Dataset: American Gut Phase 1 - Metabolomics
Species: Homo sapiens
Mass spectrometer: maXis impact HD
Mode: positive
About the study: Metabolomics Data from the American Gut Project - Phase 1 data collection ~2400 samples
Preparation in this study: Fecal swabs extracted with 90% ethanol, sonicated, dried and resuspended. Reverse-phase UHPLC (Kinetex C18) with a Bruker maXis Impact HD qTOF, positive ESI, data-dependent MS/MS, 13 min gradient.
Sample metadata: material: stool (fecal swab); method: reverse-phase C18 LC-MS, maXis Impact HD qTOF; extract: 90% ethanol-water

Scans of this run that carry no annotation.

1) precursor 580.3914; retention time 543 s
175.132 5
177.114 3
186.122 4
200.171 4
227.200 13
247.246 3
255.233 8
265.246 4
283.285 5
284.298 6
297.271 4
435.356 4
461.407 3
467.820 3
535.523 4
560.473 4
561.497 7
562.485 5
577.906 5
578.408 4
578.562 4
580.387 100

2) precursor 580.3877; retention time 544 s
98.984 5
117.092 10
131.076 4
227.199 6
233.176 5
247.240 6
255.234 4
282.282 4
297.286 11
324.283 4
325.293 4
435.362 4
545.498 4
559.468 6
560.486 4
561.489 9
562.496 6
577.459 7
577.897 5
578.421 6
578.512 4
580.389 100

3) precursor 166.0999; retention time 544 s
107.066 4
108.078 3
123.089 4
124.087 80
125.079 7
144.167 5
150.067 3
166.099 100

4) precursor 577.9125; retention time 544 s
81.032 38
117.097 78
118.095 39
121.102 43
123.119 66
214.136 38
240.051 35
255.234 74
282.286 71
283.287 43
297.268 39
299.303 59
324.289 67
559.477 100
560.466 47
561.508 49
562.475 43
574.352 36
575.380 99
575.465 58
576.376 82
576.408 76

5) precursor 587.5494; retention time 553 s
87.046 3
93.072 3
108.087 3
117.000 4
117.092 9
133.104 3
137.106 4
150.077 3
173.113 3
175.047 4
175.131 14
194.159 3
203.141 3
251.184 3
262.196 6
352.246 4
467.302 3
581.808 3
583.834 3
584.448 31
585.447 12
587.552 100

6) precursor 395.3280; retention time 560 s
125.131 7
132.047 6
163.148 6
209.116 5
217.197 6
254.129 7
336.326 5
357.286 8
377.331 7
378.121 9
393.213 100
395.331 46

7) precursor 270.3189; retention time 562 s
87.109 83
129.065 100
184.167 73
211.087 90
254.239 63

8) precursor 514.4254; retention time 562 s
102.077 4
102.091 4
167.067 3
224.236 4
229.232 4
242.246 4
255.212 6
265.270 5
270.283 5
283.278 6
291.835 4
352.218 4
493.485 5
494.493 4
495.501 7
496.417 5
497.428 4
498.425 5
511.417 5
512.413 4
512.510 14
514.424 100

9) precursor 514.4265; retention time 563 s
82.069 5
111.116 5
120.077 4
133.089 4
142.028 4
165.075 3
166.084 4
167.083 5
175.041 4
207.212 6
217.143 4
252.268 8
257.220 3
270.281 8
351.182 4
466.151 4
470.301 3
494.499 4
495.483 6
511.604 3
512.506 19
514.426 100

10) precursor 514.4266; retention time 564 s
98.983 4
124.075 4
133.100 5
193.204 5
219.110 5
256.270 4
259.170 4
267.174 4
288.264 6
345.165 4
384.350 5
494.493 17
494.730 6
495.368 6
496.500 6
502.819 6
511.353 4
512.391 6
512.434 5
512.498 6
512.531 11
514.423 100

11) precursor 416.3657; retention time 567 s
83.084 3
119.087 7
122.074 3
147.081 3
150.067 14
151.076 50
152.079 14
163.078 5
165.086 2
166.094 3
177.166 2
191.107 3
197.161 2
205.125 6
255.135 2
271.203 2
333.216 3
368.346 2
414.198 3
414.298 7
414.372 11
416.366 100

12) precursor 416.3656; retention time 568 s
81.069 3
115.115 3
122.071 3
134.106 4
137.062 3
150.067 5
151.076 99
152.081 14
159.112 5
165.086 4
166.096 3
172.084 3
177.093 9
191.106 19
191.137 4
275.245 4
305.233 3
313.256 3
414.319 4
414.371 6
414.450 3
416.365 100

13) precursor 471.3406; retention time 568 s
153.009 7
157.065 7
166.166 9
203.028 10
282.079 5
302.824 6
403.021 6
426.312 7
428.363 6
430.232 9
468.452 13
468.547 11
469.258 7
469.290 10
469.367 7
471.334 100

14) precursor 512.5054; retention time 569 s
80.049 9
87.046 8
89.062 6
133.087 6
217.785 25
236.242 6
240.268 6
241.282 8
242.251 32
252.265 16
254.245 7
270.282 21
283.141 7
284.285 12
288.289 18
302.314 6
321.241 6
494.490 74
495.499 43
509.465 10
509.585 8
512.501 100

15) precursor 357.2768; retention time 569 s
77.006 9
95.084 9
109.101 10
135.119 20
145.105 18
146.082 15
149.137 10
160.123 9
161.132 14
167.097 8
173.132 12
193.124 9
196.142 9
201.164 19
208.135 9
215.179 13
229.189 13
230.196 8
261.193 11
262.190 10
355.268 21
357.276 100

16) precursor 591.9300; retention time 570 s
105.069 27
159.117 32
175.132 38
185.160 29
227.202 74
256.114 45
280.300 32
283.276 57
310.301 30
311.280 34
311.309 36
371.251 30
395.248 43
446.010 31
535.419 35
559.369 35
588.412 61
588.563 38
588.899 32
589.398 100
589.552 30
590.391 65

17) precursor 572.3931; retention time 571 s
81.032 10
89.056 15
95.085 15
140.069 9
203.194 20
204.170 19
227.201 22
255.241 9
275.105 9
287.169 9
303.964 11
358.068 14
363.329 9
435.343 10
485.311 13
495.465 12
532.826 11
568.263 9
569.312 17
569.584 12
570.416 26
572.390 100

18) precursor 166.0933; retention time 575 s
83.060 4
84.046 17
122.075 4
123.078 4
124.088 100
125.089 6
126.066 3
148.086 15

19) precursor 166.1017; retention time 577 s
120.059 3
124.024 3
124.087 100
125.073 10
125.090 7
149.084 3

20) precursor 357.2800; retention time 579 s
93.071 35
110.105 43
131.083 45
171.116 38
181.122 46
195.136 68
202.171 37
216.260 48
221.152 25
229.159 86
230.212 29
235.171 25
248.176 34
254.141 35
262.179 37
265.250 34
311.320 35
355.240 100

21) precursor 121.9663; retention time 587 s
95.060 31
121.967 100

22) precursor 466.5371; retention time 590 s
89.059 10
123.044 9
147.119 4
165.130 5
212.237 10
329.323 7
405.259 4
407.205 6
420.224 6
464.524 12
466.537 100

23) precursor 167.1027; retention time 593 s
85.039 8
109.078 6
124.087 100
125.073 22
126.064 5
149.088 6
167.101 24

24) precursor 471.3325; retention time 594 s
121.014 13
137.137 14
154.088 11
171.022 14
231.831 5
240.153 17
311.296 9
407.304 10
408.242 8
425.284 7
468.326 8
468.399 5
468.545 8
469.449 6
471.328 100

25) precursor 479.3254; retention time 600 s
98.985 12
101.069 9
124.937 13
165.056 8
306.311 10
311.130 17
325.122 8
359.216 5
407.818 7
409.258 7
431.348 6
437.387 7
467.035 10
475.740 6
479.324 100

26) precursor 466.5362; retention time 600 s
133.089 11
227.952 5
233.024 6
234.030 10
424.440 9
464.441 6
464.512 7
466.537 100

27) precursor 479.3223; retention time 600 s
98.986 13
122.059 8
127.034 6
137.137 6
267.180 7
283.254 5
311.146 7
431.372 6
460.055 6
475.185 5
477.325 6
479.321 100

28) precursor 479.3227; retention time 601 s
90.975 10
124.935 4
180.229 7
195.123 5
267.163 5
283.264 4
311.136 10
329.137 4
344.946 4
345.067 7
421.192 4
435.356 5
460.288 3
476.097 4
476.304 7
476.372 4
477.479 5
479.324 100

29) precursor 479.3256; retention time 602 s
87.048 5
98.983 7
124.940 4
133.096 5
167.069 5
170.033 4
184.894 5
184.998 3
189.037 3
311.142 10
312.145 5
313.051 3
325.292 4
411.197 5
419.240 3
435.360 5
436.477 4
443.366 3
460.501 3
476.456 3
477.299 10
479.324 100

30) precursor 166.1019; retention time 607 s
123.087 3
124.063 4
124.088 68
125.075 13
166.098 100

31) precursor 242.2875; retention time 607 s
85.101 11
242.284 100

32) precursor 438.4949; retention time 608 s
83.053 12
87.043 20
98.984 100
123.116 23
158.969 22
175.135 17
200.159 34
252.037 14
267.177 18
272.320 20
303.152 16
307.194 12
310.253 20
329.110 17
366.752 17
383.317 14
422.376 15
423.336 18
436.395 28

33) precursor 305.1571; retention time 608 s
85.094 3
91.055 11
104.006 6
115.073 4
155.087 4
169.042 5
189.021 4
190.020 7
195.960 3
212.239 25
236.928 4
258.011 6
303.114 4
303.141 8
303.235 4
305.158 100

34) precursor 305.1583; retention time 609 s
90.977 6
91.057 6
101.078 4
168.037 3
190.019 5
212.239 7
303.148 5
305.157 100

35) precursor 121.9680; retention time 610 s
121.966 100
122.075 17
122.094 40

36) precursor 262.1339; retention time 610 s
98.097 28
126.025 28
138.088 31
144.105 39
195.006 22
262.133 100

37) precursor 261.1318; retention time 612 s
123.042 6
201.115 7
216.163 6
217.110 6
218.145 5
261.133 100

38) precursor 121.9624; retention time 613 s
121.948 25
121.967 100
122.096 64

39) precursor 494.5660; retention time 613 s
162.031 10
235.013 5
408.375 8
409.407 8
424.309 4
452.920 5
453.324 7
471.810 5
491.295 6
491.952 6
494.563 100

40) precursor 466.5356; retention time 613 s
123.122 7
176.149 7
233.025 5
242.288 5
286.187 6
295.903 6
311.163 5
316.095 8
339.161 5
442.261 4
463.072 4
463.421 5
464.307 4
466.536 100

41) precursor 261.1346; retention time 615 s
148.094 100
190.986 93

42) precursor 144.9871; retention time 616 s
103.957 2
121.966 100
131.962 23

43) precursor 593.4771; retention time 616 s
137.134 4
141.104 3
313.305 4
525.275 5
534.531 3
572.538 3
590.392 7
590.505 5
590.596 3
590.910 3
593.473 100

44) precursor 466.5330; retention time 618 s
85.029 6
210.037 7
239.152 5
240.263 6
387.215 5
388.720 5
464.213 4
464.314 5
464.354 6
464.394 8
466.535 100

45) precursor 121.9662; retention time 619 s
105.068 7
121.967 100

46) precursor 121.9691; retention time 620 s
121.070 15
121.966 100
122.072 24
122.100 19

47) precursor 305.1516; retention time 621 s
91.050 42
123.043 58
152.009 34
169.029 47
190.018 75
195.973 47
212.235 75
240.145 68
303.145 100

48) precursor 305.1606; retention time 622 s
91.054 16
104.006 4
190.015 9
212.240 12
227.127 5
248.240 4
258.006 12
303.104 3
305.159 100

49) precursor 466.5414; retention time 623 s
85.029 62
104.993 60
150.131 35
214.249 42
235.144 31
279.018 100
306.247 75
347.193 40
385.183 37
407.195 79
421.351 54
449.346 33
464.522 77

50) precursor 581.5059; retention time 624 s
135.117 5
282.283 6
299.251 5
325.208 6
341.173 5
438.383 5
438.413 12
456.419 47
457.426 10
515.289 5
519.256 6
523.253 6
537.536 5
538.059 6
563.614 6
578.394 8
578.480 8
579.327 6
579.361 5
579.394 5
579.503 8
581.505 100

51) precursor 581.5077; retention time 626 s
85.104 10
117.091 10
126.091 6
141.066 7
173.081 6
195.143 7
311.286 6
313.266 5
433.216 10
435.740 8
438.417 5
456.421 100
457.423 24
459.435 8
537.529 6
545.349 7
562.551 6
563.267 6
564.489 8
575.812 12
579.407 6
581.504 87

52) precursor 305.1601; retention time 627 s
91.053 5
109.099 3
113.064 3
168.044 4
189.043 3
201.026 2
205.078 4
212.241 13
213.247 4
226.073 4
258.009 2
303.147 6
303.311 3
305.157 100

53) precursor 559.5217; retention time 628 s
81.071 3
87.046 3
135.121 3
169.156 2
171.135 3
195.120 2
211.147 3
228.183 4
255.070 2
281.295 3
305.223 3
452.049 4
457.294 3
509.277 2
515.331 4
516.345 2
543.972 2
556.335 2
556.469 2
556.545 5
556.981 3
559.518 100

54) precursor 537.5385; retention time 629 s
101.074 15
102.076 5
104.851 3
111.123 5
148.122 5
177.165 4
183.105 4
233.026 4
254.255 4
281.249 5
281.296 5
282.220 4
282.281 100
283.283 12
299.307 17
309.321 4
337.809 4
415.872 5
489.805 4
497.002 4
534.568 4
537.533 51

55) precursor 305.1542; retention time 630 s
87.977 4
131.088 5
168.043 3
190.022 3
212.240 18
258.003 3
303.138 11
305.158 100
